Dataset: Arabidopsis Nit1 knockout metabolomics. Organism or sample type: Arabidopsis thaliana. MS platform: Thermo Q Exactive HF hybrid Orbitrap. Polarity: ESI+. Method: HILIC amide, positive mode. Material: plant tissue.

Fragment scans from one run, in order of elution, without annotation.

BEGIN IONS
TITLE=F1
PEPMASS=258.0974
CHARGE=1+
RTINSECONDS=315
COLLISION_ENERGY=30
96.044 999
END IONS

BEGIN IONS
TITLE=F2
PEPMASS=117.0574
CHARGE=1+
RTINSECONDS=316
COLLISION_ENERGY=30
117.057 999
90.047 78
89.039 13
66.047 16
END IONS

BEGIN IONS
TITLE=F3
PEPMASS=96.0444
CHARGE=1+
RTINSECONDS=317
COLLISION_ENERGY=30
96.044 999
68.050 38
END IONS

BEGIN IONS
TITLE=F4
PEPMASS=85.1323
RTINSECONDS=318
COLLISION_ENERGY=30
57.034 999
END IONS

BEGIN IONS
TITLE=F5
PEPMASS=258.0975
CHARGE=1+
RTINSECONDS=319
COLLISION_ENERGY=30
96.044 999
END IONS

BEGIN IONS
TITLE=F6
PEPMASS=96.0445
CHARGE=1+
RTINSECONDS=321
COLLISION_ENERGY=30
96.044 999
68.050 33
END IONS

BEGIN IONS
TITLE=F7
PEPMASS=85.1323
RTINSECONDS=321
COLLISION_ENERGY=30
85.132 452
68.130 999
66.116 511
END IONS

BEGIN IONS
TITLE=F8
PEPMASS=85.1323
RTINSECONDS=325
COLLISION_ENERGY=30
85.132 452
68.130 999
66.116 512
END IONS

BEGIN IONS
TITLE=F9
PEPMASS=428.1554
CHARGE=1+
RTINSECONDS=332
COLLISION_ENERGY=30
179.110 50
88.076 999
70.065 23
END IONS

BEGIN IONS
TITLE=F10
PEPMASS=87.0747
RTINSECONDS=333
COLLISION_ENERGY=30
70.065 999
68.050 32
END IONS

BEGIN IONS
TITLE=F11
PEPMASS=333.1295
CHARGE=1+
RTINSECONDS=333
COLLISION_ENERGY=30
183.040 22
171.063 32
88.076 21
59.061 999
END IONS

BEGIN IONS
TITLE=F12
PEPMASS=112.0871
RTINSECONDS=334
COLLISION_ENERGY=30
70.065 999
END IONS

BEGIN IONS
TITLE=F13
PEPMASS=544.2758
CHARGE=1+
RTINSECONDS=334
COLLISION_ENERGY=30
88.076 999
70.065 28
END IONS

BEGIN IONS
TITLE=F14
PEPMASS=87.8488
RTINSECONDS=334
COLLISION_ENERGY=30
70.065 999
68.050 30
END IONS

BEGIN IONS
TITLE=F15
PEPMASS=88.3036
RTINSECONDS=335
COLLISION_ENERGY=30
70.065 999
68.050 30
END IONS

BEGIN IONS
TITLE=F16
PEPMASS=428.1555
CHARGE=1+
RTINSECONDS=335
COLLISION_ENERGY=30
179.110 32
88.076 999
70.065 26
END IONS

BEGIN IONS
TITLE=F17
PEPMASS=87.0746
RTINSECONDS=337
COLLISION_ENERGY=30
70.065 999
END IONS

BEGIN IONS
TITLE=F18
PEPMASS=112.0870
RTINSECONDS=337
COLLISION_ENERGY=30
70.065 999
END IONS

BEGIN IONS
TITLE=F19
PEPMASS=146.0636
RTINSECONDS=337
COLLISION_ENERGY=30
146.061 999
129.037 41
121.967 30
118.065 117
110.060 36
101.042 231
100.076 112
98.060 252
87.026 215
86.060 51
86.032 49
84.044 27
82.065 251
81.033 34
80.935 26
75.026 50
70.065 32
65.006 113
61.011 283
55.055 402
END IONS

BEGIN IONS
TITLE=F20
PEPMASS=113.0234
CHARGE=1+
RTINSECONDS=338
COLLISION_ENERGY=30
113.023 999
95.013 11
71.069 11
70.065 7
67.018 13
END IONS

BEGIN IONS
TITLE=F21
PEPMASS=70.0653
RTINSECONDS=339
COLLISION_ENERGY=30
70.065 999
68.050 20
END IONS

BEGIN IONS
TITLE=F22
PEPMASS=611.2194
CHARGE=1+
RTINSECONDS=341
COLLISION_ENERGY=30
112.051 999
END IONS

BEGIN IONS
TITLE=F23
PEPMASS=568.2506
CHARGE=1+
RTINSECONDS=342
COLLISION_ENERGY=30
112.051 999
END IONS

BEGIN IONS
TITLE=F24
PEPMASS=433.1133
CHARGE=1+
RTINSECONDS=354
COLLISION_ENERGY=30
287.055 999
END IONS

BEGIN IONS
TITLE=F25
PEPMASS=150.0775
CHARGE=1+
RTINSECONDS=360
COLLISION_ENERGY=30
150.100 6
150.077 999
150.049 6
END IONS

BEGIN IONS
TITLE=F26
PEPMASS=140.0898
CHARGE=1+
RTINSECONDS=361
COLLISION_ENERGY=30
140.090 999
113.079 21
97.084 69
96.045 7
END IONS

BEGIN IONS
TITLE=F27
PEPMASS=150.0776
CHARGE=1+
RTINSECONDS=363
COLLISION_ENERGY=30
150.078 999
68.050 13
END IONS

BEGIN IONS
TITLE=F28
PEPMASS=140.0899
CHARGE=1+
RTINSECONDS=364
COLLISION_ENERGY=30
140.090 999
113.079 21
97.084 66
95.068 7
END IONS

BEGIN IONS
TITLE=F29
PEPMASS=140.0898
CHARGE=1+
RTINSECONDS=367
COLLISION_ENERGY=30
140.090 999
113.079 20
97.084 67
95.068 5
END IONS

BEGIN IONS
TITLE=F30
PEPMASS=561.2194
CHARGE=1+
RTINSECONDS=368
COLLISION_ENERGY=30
60.056 999
END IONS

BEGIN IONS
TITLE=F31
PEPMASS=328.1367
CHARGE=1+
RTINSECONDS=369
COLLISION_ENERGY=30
60.056 999
END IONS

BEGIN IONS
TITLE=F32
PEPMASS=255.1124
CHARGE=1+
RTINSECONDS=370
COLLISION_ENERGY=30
132.048 23
124.039 75
60.056 999
END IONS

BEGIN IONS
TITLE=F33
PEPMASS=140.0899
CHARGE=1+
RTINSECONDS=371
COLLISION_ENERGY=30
140.090 999
113.079 21
97.084 67
END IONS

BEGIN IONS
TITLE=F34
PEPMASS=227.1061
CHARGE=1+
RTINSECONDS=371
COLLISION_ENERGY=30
196.064 999
END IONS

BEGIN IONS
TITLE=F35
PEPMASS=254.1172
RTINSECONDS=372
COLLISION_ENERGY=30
59.061 999
END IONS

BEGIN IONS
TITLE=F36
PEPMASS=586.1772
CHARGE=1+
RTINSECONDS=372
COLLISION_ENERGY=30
391.121 60
196.064 999
END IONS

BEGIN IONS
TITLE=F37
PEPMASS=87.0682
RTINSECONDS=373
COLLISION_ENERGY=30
70.065 999
53.473 978
END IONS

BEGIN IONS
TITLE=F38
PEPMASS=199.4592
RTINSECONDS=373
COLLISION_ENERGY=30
155.036 135
154.033 78
115.095 475
110.007 75
101.079 999
100.076 296
71.069 82
END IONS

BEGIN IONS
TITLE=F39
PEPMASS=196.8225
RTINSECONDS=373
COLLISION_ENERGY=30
153.042 182
115.095 472
101.079 999
100.076 384
END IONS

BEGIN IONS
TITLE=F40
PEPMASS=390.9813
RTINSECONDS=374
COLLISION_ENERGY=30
196.064 999
END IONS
